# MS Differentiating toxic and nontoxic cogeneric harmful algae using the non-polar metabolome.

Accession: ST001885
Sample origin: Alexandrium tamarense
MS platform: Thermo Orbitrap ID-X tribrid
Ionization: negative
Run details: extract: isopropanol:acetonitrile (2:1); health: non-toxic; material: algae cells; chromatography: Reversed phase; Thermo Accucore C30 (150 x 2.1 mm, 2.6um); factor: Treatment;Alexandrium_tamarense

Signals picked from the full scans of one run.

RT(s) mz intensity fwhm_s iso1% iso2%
212 835.477 1.2e5 7 - -
212 1557.989 1.1e5 3 132 54
212 891.530 8.8e4 4 - -
212 1238.782 7.9e4 3 - -
213 957.580 4.2e5 4 51 16
213 811.464 3.1e5 2 - -
213 718.498 1.3e5 7 - -
213 284.997 8.1e4 5 - -
213 435.007 7.5e4 18 - -
213 839.532 4.8e5 4 57 16
213 666.495 1.5e5 9 - -
213 455.014 1.2e5 9 - -
213 934.542 1.1e5 3 - -
214 467.422 2.2e5 4 25 -
214 1495.060 2.1e5 3 91 33
214 639.438 2.0e5 2 - -
214 894.588 1.8e5 5 68 35
214 1651.117 9.7e4 3 85 55
215 1764.234 2.9e5 3 100 62
216 972.604 3.6e5 5 60 -
216 1634.191 3.5e5 3 101 61
216 842.561 2.6e5 4 43 15
216 933.580 1.5e5 4 83 -
216 739.500 1.1e5 6 59 -
216 764.546 9.3e4 4 55 -
216 1504.150 8.9e4 3 98 75
216 1741.138 8.0e4 4 118 84
217 731.487 3.9e5 4 38 -
217 743.487 2.5e5 6 48 -
217 1629.130 1.6e5 3 82 53
217 1499.087 1.1e5 4 112 60
217 697.449 1.8e5 7 - -
218 1606.032 1.7e5 3 88 54
218 1494.025 1.0e5 3 99 -
218 319.002 7.7e4 7 - -
219 759.482 4.8e5 3 47 37
219 905.544 3.1e5 5 68 -
219 883.488 2.5e5 4 60 -
219 660.461 2.4e5 4 36 -
219 1521.072 2.1e5 3 85 -
